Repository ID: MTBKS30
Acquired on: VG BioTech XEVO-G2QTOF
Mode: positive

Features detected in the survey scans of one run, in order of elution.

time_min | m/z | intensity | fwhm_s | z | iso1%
0.06 | 184.986 | 3.8e2 | 1 | - | -
0.09 | 118.942 | 5.8e2 | 6 | 1 | 8
0.09 | 142.961 | 3.1e2 | 1 | - | -
0.10 | 139.964 | 3.4e2 | 3 | - | -
0.10 | 117.936 | 3.4e2 | 1 | - | -
0.13 | 184.986 | 3.4e2 | 1 | - | -
0.14 | 159.967 | 5.0e2 | 1 | - | -
0.17 | 163.943 | 3.7e2 | 1 | - | -
0.17 | 139.961 | 2.8e2 | 2 | - | -
0.18 | 142.959 | 3.5e2 | 2 | - | -
0.19 | 97.968 | 2.8e2 | 2 | - | -
0.20 | 182.985 | 7.2e2 | 4 | 1 | 16
0.20 | 117.937 | 3.0e2 | 1 | - | -
0.21 | 139.964 | 2.8e2 | 2 | - | -
0.23 | 117.936 | 3.6e2 | 1 | - | -
0.23 | 145.927 | 2.8e2 | 1 | - | -
0.26 | 143.958 | 4.0e2 | 1 | - | -
0.27 | 159.966 | 4.0e2 | 2 | - | -
0.28 | 107.949 | 3.5e2 | 0 | - | -
0.30 | 182.987 | 4.6e2 | 2 | - | -
0.30 | 145.928 | 3.6e2 | 1 | - | -
0.32 | 145.929 | 3.3e2 | 1 | - | -
0.32 | 117.933 | 3.4e2 | 1 | - | -
0.34 | 184.986 | 3.2e2 | 1 | - | -
0.35 | 117.934 | 3.1e2 | 1 | - | -
0.38 | 182.985 | 5.2e2 | 8 | - | -
0.39 | 117.934 | 3.3e2 | 1 | - | -
0.39 | 96.961 | 3.0e2 | 1 | - | -
0.39 | 159.970 | 2.9e2 | 2 | - | -
0.40 | 143.959 | 3.8e2 | 2 | - | -
0.42 | 159.967 | 4.2e2 | 0 | - | -
0.42 | 163.940 | 5.0e2 | 1 | - | -
0.43 | 159.964 | 4.1e2 | 1 | - | -
0.45 | 145.929 | 3.2e2 | 1 | - | -
0.46 | 113.964 | 5.4e2 | 7 | - | -
0.48 | 184.987 | 2.9e2 | 2 | - | -
0.48 | 118.944 | 3.7e2 | 2 | - | -
0.48 | 159.968 | 4.6e2 | 3 | - | -
0.50 | 96.961 | 2.8e2 | 1 | - | -
0.51 | 159.964 | 3.1e2 | 2 | - | -
0.53 | 163.940 | 4.5e2 | 5 | - | -
0.54 | 159.968 | 3.3e2 | 3 | - | -
0.54 | 107.951 | 2.9e2 | 3 | - | -
0.56 | 118.942 | 5.8e2 | 5 | - | -
0.56 | 117.934 | 3.0e2 | 2 | - | -
0.59 | 159.965 | 3.1e2 | 1 | - | -
0.61 | 159.971 | 3.5e2 | 1 | - | -
0.63 | 159.968 | 3.7e2 | 3 | - | -
0.63 | 143.958 | 3.2e2 | 4 | - | -
0.63 | 117.935 | 4.2e2 | 5 | - | -
0.64 | 145.932 | 2.8e2 | 1 | - | -
0.65 | 143.962 | 3.5e2 | 2 | - | -
0.66 | 113.964 | 4.8e2 | 8 | - | -
0.66 | 163.940 | 5.4e2 | 6 | - | -
0.67 | 182.986 | 4.4e2 | 4 | - | -
0.68 | 159.968 | 3.8e2 | 1 | 1 | 6
0.68 | 182.983 | 5.5e2 | 1 | - | -
0.70 | 186.958 | 3.4e2 | 1 | - | -
0.71 | 88.989 | 2.8e2 | 1 | - | -
0.71 | 255.936 | 4.0e2 | 0 | - | -
0.72 | 270.942 | 5.5e2 | 1 | - | -
0.72 | 243.002 | 4.2e2 | 1 | - | -
0.72 | 87.994 | 5.0e2 | 2 | - | -
0.72 | 116.985 | 7.1e2 | 3 | - | -
0.72 | 219.985 | 4.8e2 | 2 | - | -
0.72 | 232.923 | 4.1e2 | 3 | - | -
0.73 | 272.946 | 3.0e2 | 2 | - | -
0.73 | 227.983 | 2.9e2 | 1 | - | -
0.73 | 95.044 | 2.8e2 | 4 | - | -
0.73 | 640.891 | 6.9e2 | 1 | - | -
0.73 | 204.970 | 5.2e2 | 0 | - | -
0.73 | 68.982 | 6.9e2 | 3 | - | -
0.73 | 641.891 | 5.5e2 | 2 | - | -
0.73 | 228.971 | 4.2e2 | 1 | - | -
0.73 | 354.929 | 3.7e2 | 1 | - | -
0.73 | 88.990 | 6.5e2 | 3 | - | -
0.73 | 226.989 | 6.1e2 | 1 | - | -
0.73 | 106.005 | 4.1e2 | 3 | - | -
0.73 | 263.936 | 3.5e2 | 1 | - | -
0.73 | 526.901 | 3.4e2 | 2 | - | -
0.73 | 582.897 | 2.8e2 | 1 | - | -
0.73 | 107.001 | 4.7e2 | 2 | - | -
0.73 | 314.954 | 4.2e2 | 3 | - | -
0.73 | 204.975 | 3.7e2 | 0 | - | -
0.73 | 451.910 | 2.8e2 | 1 | - | -
0.74 | 269.942 | 3.8e2 | 1 | - | -
0.74 | 524.901 | 3.5e2 | 1 | - | -
0.74 | 227.989 | 3.5e2 | 1 | - | -
0.74 | 140.962 | 3.2e2 | 2 | - | -
0.74 | 496.906 | 3.1e2 | 1 | - | -
0.74 | 157.015 | 4.4e2 | 2 | - | -
0.74 | 265.015 | 4.4e2 | 3 | - | -
0.74 | 525.903 | 3.8e2 | 1 | - | -
0.74 | 641.872 | 3.7e2 | 1 | - | -
0.74 | 271.948 | 3.5e2 | 3 | - | -
0.74 | 643.881 | 3.0e2 | 1 | - | -
0.74 | 385.938 | 2.9e2 | 1 | - | -
0.74 | 134.994 | 7.3e2 | 0 | - | -
0.74 | 115.990 | 7.0e2 | 3 | - | -
0.74 | 639.886 | 5.8e2 | 2 | - | -
0.74 | 296.943 | 5.3e2 | 3 | - | -
0.74 | 642.888 | 4.1e2 | 2 | 1 | 47
0.74 | 450.900 | 3.9e2 | 2 | - | -
0.74 | 244.946 | 3.3e2 | 3 | - | -
0.74 | 115.988 | 7.3e2 | 1 | - | -
0.74 | 82.014 | 5.4e2 | 3 | - | -
0.74 | 214.914 | 3.6e2 | 2 | - | -
0.74 | 106.002 | 3.1e2 | 3 | - | -
0.74 | 299.893 | 3.4e2 | 2 | - | -
0.75 | 73.532 | 6.4e2 | 3 | - | -
0.75 | 149.950 | 5.6e2 | 1 | - | -
0.75 | 82.537 | 5.2e2 | 2 | - | -
0.75 | 220.983 | 4.8e2 | 2 | - | -
0.75 | 255.941 | 3.9e2 | 1 | - | -
0.75 | 219.981 | 3.6e2 | 1 | - | -
0.75 | 411.927 | 5.4e2 | 3 | - | -
0.75 | 255.937 | 3.8e2 | 1 | - | -
0.75 | 219.991 | 3.5e2 | 1 | - | -
0.75 | 158.012 | 4.9e2 | 1 | - | -
0.75 | 87.992 | 4.3e2 | 1 | - | -
0.75 | 228.968 | 3.0e2 | 1 | - | -
0.75 | 66.019 | 3.2e2 | 3 | - | -
0.75 | 314.948 | 3.0e2 | 1 | - | -
0.75 | 221.930 | 2.9e2 | 4 | - | -
0.75 | 639.875 | 3.9e2 | 2 | - | -
0.75 | 413.875 | 3.7e2 | 1 | - | -
0.75 | 639.901 | 2.9e2 | 1 | - | -
0.76 | 149.954 | 5.0e2 | 4 | - | -
0.76 | 231.923 | 4.3e2 | 1 | - | -
0.76 | 640.872 | 3.7e2 | 1 | - | -
0.76 | 220.980 | 3.6e2 | 1 | - | -
0.76 | 151.947 | 3.4e2 | 2 | - | -
0.76 | 287.960 | 3.3e2 | 3 | - | -
0.76 | 272.943 | 2.9e2 | 1 | - | -
0.76 | 267.928 | 2.9e2 | 1 | - | -
0.76 | 87.994 | 5.6e2 | 1 | - | -
0.76 | 151.951 | 4.4e2 | 1 | - | -
0.76 | 263.932 | 4.9e2 | 3 | - | -
0.76 | 183.970 | 3.6e2 | 1 | - | -
0.76 | 140.960 | 3.0e2 | 1 | - | -
0.76 | 641.883 | 4.2e2 | 1 | - | -
0.76 | 298.939 | 3.2e2 | 1 | - | -
0.76 | 525.904 | 2.9e2 | 1 | - | -
0.76 | 255.940 | 2.8e2 | 1 | - | -
0.77 | 240.918 | 5.3e2 | 2 | - | -
0.77 | 129.138 | 4.0e2 | 1 | - | -
0.78 | 351.887 | 2.9e2 | 1 | - | -
0.78 | 237.909 | 2.8e2 | 1 | - | -
0.78 | 434.851 | 4.5e2 | 1 | - | -
0.78 | 352.883 | 3.6e2 | 1 | - | -
0.78 | 520.816 | 5.4e2 | 1 | - | -
0.78 | 324.864 | 5.3e2 | 1 | - | -
0.78 | 336.844 | 3.3e2 | 1 | - | -
0.78 | 436.848 | 3.1e2 | 1 | - | -
0.79 | 350.879 | 4.6e2 | 1 | - | -
0.79 | 656.715 | 6.3e2 | 1 | 1 | 43
0.79 | 826.633 | 3.9e2 | 1 | - | -
0.79 | 574.750 | 5.6e2 | 1 | - | -
0.79 | 742.679 | 4.2e2 | 1 | - | -
0.79 | 824.629 | 3.7e2 | 1 | - | -
0.79 | 492.788 | 3.0e2 | 1 | - | -
0.79 | 656.703 | 6.7e2 | 1 | - | -
0.79 | 908.593 | 4.4e2 | 1 | - | -
0.79 | 994.550 | 3.4e2 | 1 | - | -
0.79 | 462.773 | 3.1e2 | 1 | - | -
0.79 | 1330.405 | 2.8e2 | 1 | - | -
0.80 | 572.757 | 5.7e2 | 1 | - | -
0.80 | 910.593 | 3.3e2 | 1 | - | -
0.80 | 712.664 | 6.5e2 | 1 | - | -
0.80 | 658.708 | 4.8e2 | 1 | - | -
0.80 | 223.021 | 3.0e2 | 1 | - | -
0.80 | 1174.424 | 3.4e2 | 0 | - | -
0.80 | 459.776 | 7.0e2 | 1 | - | -
0.80 | 1104.498 | 2.8e2 | 0 | 1 | 79
0.80 | 545.734 | 5.4e2 | 1 | - | -
0.80 | 1258.385 | 4.9e2 | 1 | 1 | 64
0.80 | 1088.479 | 4.4e2 | 1 | - | -
0.81 | 1130.438 | 5.8e2 | 1 | - | -
0.81 | 922.552 | 5.7e2 | 1 | - | -
0.81 | 293.851 | 4.0e2 | 3 | - | -
0.81 | 1008.523 | 3.7e2 | 1 | - | -
0.81 | 1172.425 | 3.0e2 | 1 | - | -
0.81 | 1088.494 | 2.9e2 | 2 | - | -
0.81 | 1048.989 | 2.8e2 | 1 | 2 | 164
0.81 | 1301.381 | 6.1e2 | 2 | 1 | 63
0.81 | 1004.513 | 5.7e2 | 2 | - | -
0.81 | 1217.400 | 4.8e2 | 1 | - | -
0.81 | 1089.976 | 4.0e2 | 1 | 1 | 73
0.81 | 1428.311 | 3.3e2 | 2 | 1 | 50
0.81 | 1216.929 | 3.0e2 | 1 | - | -
0.81 | 1300.352 | 6.3e2 | 1 | - | -
0.81 | 963.524 | 6.1e2 | 1 | - | -
0.81 | 1382.336 | 4.6e2 | 1 | - | -
0.81 | 1006.013 | 4.5e2 | 1 | 1 | 69
0.81 | 798.626 | 4.1e2 | 1 | - | -
0.81 | 920.558 | 4.1e2 | 2 | - | -
0.81 | 1048.004 | 3.2e2 | 1 | - | -
0.81 | 882.576 | 6.9e2 | 2 | - | -
0.81 | 1299.377 | 6.1e2 | 1 | - | -
0.81 | 714.649 | 5.8e2 | 2 | - | -
0.81 | 1468.329 | 4.4e2 | 2 | - | -
0.81 | 123.927 | 3.6e2 | 1 | - | -
0.81 | 1466.317 | 2.8e2 | 2 | - | -
0.81 | 1426.312 | 2.7e2 | 1 | 1 | 106
0.82 | 1260.415 | 4.8e2 | 1 | - | -
0.82 | 1341.367 | 4.5e2 | 2 | 1 | 120
0.82 | 1298.412 | 4.4e2 | 1 | - | -
0.82 | 1217.447 | 4.1e2 | 1 | - | -
0.82 | 921.536 | 3.5e2 | 1 | - | -
0.82 | 1256.391 | 2.8e2 | 1 | - | -
0.82 | 921.567 | 6.7e2 | 1 | 1 | 91
0.82 | 1302.377 | 6.6e2 | 1 | - | -
0.82 | 798.612 | 3.8e2 | 1 | - | -
0.82 | 884.556 | 3.1e2 | 2 | - | -
0.82 | 1131.948 | 3.0e2 | 2 | 1 | 104
0.82 | 881.594 | 2.8e2 | 1 | - | -
0.82 | 1088.468 | 2.8e2 | 1 | - | -
0.82 | 1214.417 | 7.1e2 | 2 | 1 | 90
0.82 | 1257.400 | 6.6e2 | 1 | 1 | 107
0.82 | 210.883 | 6.5e2 | 2 | - | -
0.82 | 1298.370 | 4.8e2 | 1 | - | -
0.82 | 1382.355 | 4.3e2 | 1 | 1 | 106
0.82 | 881.563 | 4.0e2 | 0 | - | -
0.82 | 1342.862 | 3.4e2 | 1 | - | -
0.82 | 1425.314 | 3.0e2 | 1 | - | -
0.82 | 1174.938 | 2.8e2 | 2 | 1 | 63
0.82 | 921.555 | 6.6e2 | 2 | 1 | 91
0.82 | 1004.543 | 3.3e2 | 1 | - | -
0.82 | 924.548 | 3.1e2 | 1 | - | -
0.82 | 1303.400 | 3.0e2 | 1 | - | -
0.82 | 1050.492 | 6.9e2 | 2 | 1 | 50
0.82 | 965.538 | 6.0e2 | 1 | - | -
0.82 | 459.764 | 4.9e2 | 1 | - | -
0.83 | 882.555 | 4.7e2 | 1 | - | -
0.83 | 879.592 | 4.1e2 | 1 | - | -
0.83 | 630.695 | 3.9e2 | 1 | - | -
0.83 | 1260.397 | 3.6e2 | 1 | - | -
0.83 | 1468.276 | 2.7e2 | 1 | - | -
0.83 | 1089.467 | 5.5e2 | 1 | - | -
0.83 | 296.800 | 4.8e2 | 1 | - | -
0.83 | 630.684 | 4.7e2 | 1 | - | -
0.83 | 1176.410 | 3.3e2 | 1 | - | -
0.83 | 550.691 | 2.8e2 | 1 | - | -
0.83 | 1091.463 | 4.0e2 | 1 | - | -
0.83 | 543.742 | 5.7e2 | 1 | - | -
0.83 | 464.724 | 5.4e2 | 1 | - | -
0.83 | 1382.374 | 2.8e2 | 1 | - | -
0.83 | 1063.020 | 2.8e2 | 1 | - | -
0.83 | 718.598 | 3.1e2 | 1 | - | -
0.84 | 548.694 | 6.4e2 | 1 | - | -
0.84 | 601.766 | 6.3e2 | 1 | - | -
0.84 | 382.766 | 5.7e2 | 1 | - | -
0.84 | 655.719 | 4.5e2 | 1 | - | -
0.84 | 320.878 | 3.4e2 | 1 | - | -
0.84 | 634.653 | 5.9e2 | 1 | - | -
0.84 | 466.729 | 4.1e2 | 1 | - | -
0.84 | 298.799 | 3.7e2 | 1 | - | -
0.84 | 380.062 | 3.1e2 | 1 | - | -
0.84 | 548.685 | 6.0e2 | 1 | - | -
0.84 | 517.806 | 5.9e2 | 1 | - | -
0.84 | 462.773 | 5.3e2 | 0 | - | -
0.84 | 418.732 | 4.5e2 | 1 | - | -
0.84 | 600.788 | 3.7e2 | 1 | - | -
0.84 | 602.782 | 3.7e2 | 1 | - | -
0.84 | 298.804 | 3.3e2 | 1 | - | -
0.84 | 603.777 | 3.1e2 | 1 | - | -
0.84 | 351.884 | 6.3e2 | 1 | - | -
0.84 | 403.837 | 6.0e2 | 1 | - | -
0.84 | 630.801 | 4.3e2 | 1 | - | -
0.84 | 331.875 | 3.8e2 | 1 | - | -
0.84 | 823.647 | 3.0e2 | 1 | - | -
0.84 | 409.803 | 2.8e2 | 1 | - | -
0.84 | 333.890 | 6.7e2 | 1 | - | -
0.84 | 105.112 | 5.6e2 | 1 | - | -
0.84 | 264.943 | 5.2e2 | 1 | - | -
0.84 | 294.948 | 5.1e2 | 1 | - | -
0.84 | 532.704 | 4.4e2 | 1 | - | -
0.84 | 282.816 | 4.3e2 | 1 | - | -
0.84 | 550.694 | 4.3e2 | 1 | - | -
0.84 | 418.722 | 3.3e2 | 1 | - | -
0.84 | 348.903 | 6.4e2 | 1 | - | -
0.84 | 306.949 | 6.4e2 | 1 | - | -
0.84 | 390.913 | 5.8e2 | 1 | - | -
0.84 | 249.929 | 4.2e2 | 1 | - | -
0.84 | 360.104 | 3.5e2 | 0 | - | -
0.84 | 267.922 | 2.7e2 | 1 | - | -
0.85 | 280.819 | 6.8e2 | 1 | - | -
0.85 | 247.912 | 6.7e2 | 1 | - | -
0.85 | 112.894 | 6.4e2 | 1 | - | -
0.85 | 261.927 | 5.5e2 | 1 | - | -
0.85 | 264.939 | 5.2e2 | 1 | - | -
0.85 | 309.847 | 4.6e2 | 1 | - | -
0.85 | 195.976 | 4.0e2 | 1 | - | -
0.85 | 345.892 | 4.0e2 | 1 | - | -
0.85 | 355.844 | 3.5e2 | 1 | - | -
0.85 | 339.861 | 2.8e2 | 1 | - | -
0.85 | 211.084 | 6.7e2 | 2 | - | -
0.85 | 114.892 | 4.5e2 | 1 | - | -
0.85 | 380.056 | 4.4e2 | 1 | - | -
0.85 | 386.727 | 4.4e2 | 1 | - | -
0.85 | 195.979 | 4.4e2 | 1 | - | -
0.85 | 374.913 | 3.9e2 | 1 | - | -
0.85 | 296.065 | 3.6e2 | 2 | - | -
0.85 | 383.846 | 3.1e2 | 1 | - | -
0.85 | 209.957 | 4.8e2 | 1 | - | -
0.85 | 380.068 | 3.1e2 | 1 | - | -
0.86 | 515.994 | 2.8e2 | 1 | - | -
0.86 | 342.107 | 7.1e2 | 1 | - | -
0.86 | 620.650 | 4.8e2 | 1 | - | -
0.86 | 350.775 | 5.3e2 | 1 | - | -
0.86 | 582.682 | 4.6e2 | 1 | - | -
0.86 | 382.078 | 2.9e2 | 2 | - | -
0.86 | 399.144 | 4.9e2 | 1 | - | -
0.86 | 310.811 | 6.8e2 | 1 | - | -
0.86 | 472.879 | 6.0e2 | 1 | - | -
0.86 | 249.038 | 5.7e2 | 3 | - | -
0.86 | 312.818 | 3.9e2 | 1 | - | -
0.86 | 544.732 | 3.1e2 | 1 | - | -
0.87 | 446.737 | 4.4e2 | 0 | - | -
0.87 | 116.034 | 3.8e2 | 2 | - | -
0.87 | 287.141 | 3.4e2 | 1 | - | -
0.87 | 233.980 | 2.9e2 | 1 | - | -
0.87 | 329.003 | 4.0e2 | 2 | - | -
0.87 | 132.065 | 3.2e2 | 1 | - | -
0.87 | 176.897 | 2.7e2 | 1 | - | -
0.88 | 416.873 | 3.5e2 | 1 | - | -
0.88 | 132.054 | 3.1e2 | 1 | - | -
0.88 | 472.851 | 4.1e2 | 2 | - | -
0.88 | 131.034 | 3.6e2 | 1 | - | -
0.88 | 472.830 | 4.0e2 | 2 | - | -
0.88 | 305.967 | 4.0e2 | 0 | - | -
0.88 | 479.006 | 3.6e2 | 2 | - | -
0.88 | 115.086 | 7.1e2 | 3 | - | -
0.88 | 532.860 | 3.7e2 | 1 | - | -
0.88 | 472.837 | 2.9e2 | 1 | - | -
0.89 | 118.086 | 7.1e2 | 2 | - | -
0.89 | 134.081 | 3.1e2 | 1 | - | -
0.89 | 532.846 | 4.8e2 | 1 | - | -
0.89 | 128.043 | 4.6e2 | 2 | - | -
0.89 | 260.995 | 4.1e2 | 1 | - | -
0.89 | 177.106 | 3.8e2 | 2 | - | -
0.89 | 430.944 | 4.9e2 | 1 | - | -
0.89 | 325.111 | 4.1e2 | 2 | - | -
0.89 | 150.064 | 3.0e2 | 1 | - | -
0.89 | 279.054 | 2.8e2 | 1 | - | -
0.89 | 243.026 | 4.8e2 | 3 | - | -
0.89 | 302.132 | 2.9e2 | 1 | - | -
0.89 | 270.966 | 3.2e2 | 1 | - | -
0.89 | 262.042 | 3.1e2 | 1 | - | -
0.89 | 381.037 | 2.9e2 | 1 | - | -
0.90 | 429.937 | 6.5e2 | 1 | - | -
0.90 | 146.053 | 3.2e2 | 1 | - | -
0.90 | 295.940 | 2.8e2 | 1 | - | -
0.90 | 467.889 | 6.4e2 | 1 | 1 | 29
0.90 | 411.926 | 4.5e2 | 1 | - | -
0.90 | 429.931 | 6.4e2 | 3 | - | -
0.90 | 332.968 | 4.8e2 | 2 | - | -
0.90 | 479.017 | 3.4e2 | 2 | - | -
0.90 | 513.028 | 2.9e2 | 2 | - | -
0.90 | 322.017 | 2.8e2 | 1 | - | -
0.90 | 494.905 | 3.2e2 | 2 | - | -
0.90 | 429.940 | 5.4e2 | 1 | - | -
0.90 | 128.949 | 4.1e2 | 1 | - | -
0.91 | 174.892 | 4.4e2 | 1 | - | -
0.91 | 369.910 | 4.1e2 | 1 | - | -
0.91 | 287.955 | 3.7e2 | 1 | - | -
0.91 | 332.963 | 7.1e2 | 2 | - | -
0.91 | 140.994 | 6.0e2 | 3 | - | -
0.91 | 134.047 | 2.8e2 | 0 | - | -
0.91 | 467.894 | 2.9e2 | 1 | - | -
0.92 | 128.951 | 4.6e2 | 1 | - | -
0.92 | 241.890 | 3.3e2 | 1 | - | -
0.92 | 215.972 | 6.6e2 | 3 | - | -
0.92 | 295.940 | 2.9e2 | 1 | - | -
0.92 | 130.966 | 6.2e2 | 2 | - | -
0.92 | 323.973 | 4.1e2 | 1 | - | -
0.92 | 353.083 | 3.7e2 | 1 | - | -
0.92 | 332.977 | 2.9e2 | 1 | - | -
0.92 | 114.971 | 4.4e2 | 2 | - | -
0.92 | 287.960 | 3.5e2 | 1 | - | -
0.92 | 259.902 | 4.2e2 | 2 | - | -
0.92 | 467.887 | 3.3e2 | 1 | - | -
0.93 | 293.063 | 4.3e2 | 1 | - | -
0.93 | 591.996 | 3.7e2 | 1 | - | -
0.93 | 323.069 | 3.1e2 | 1 | - | -
0.93 | 353.089 | 3.7e2 | 1 | - | -
0.93 | 429.936 | 5.9e2 | 1 | - | -
0.93 | 494.017 | 5.5e2 | 1 | - | -
0.93 | 674.077 | 3.2e2 | 1 | - | -
0.94 | 837.144 | 6.9e2 | 1 | - | -
0.94 | 486.030 | 4.4e2 | 1 | - | -
0.94 | 326.114 | 3.0e2 | 2 | - | -
0.94 | 335.976 | 2.7e2 | 2 | - | -
0.94 | 99.044 | 6.4e2 | 3 | - | -
0.94 | 204.087 | 6.2e2 | 3 | - | -
0.94 | 233.981 | 4.5e2 | 4 | - | -
0.94 | 106.050 | 4.2e2 | 1 | - | -
0.94 | 323.074 | 3.8e2 | 1 | - | -
0.94 | 418.162 | 3.4e2 | 1 | - | -
0.94 | 302.131 | 2.9e2 | 1 | - | -
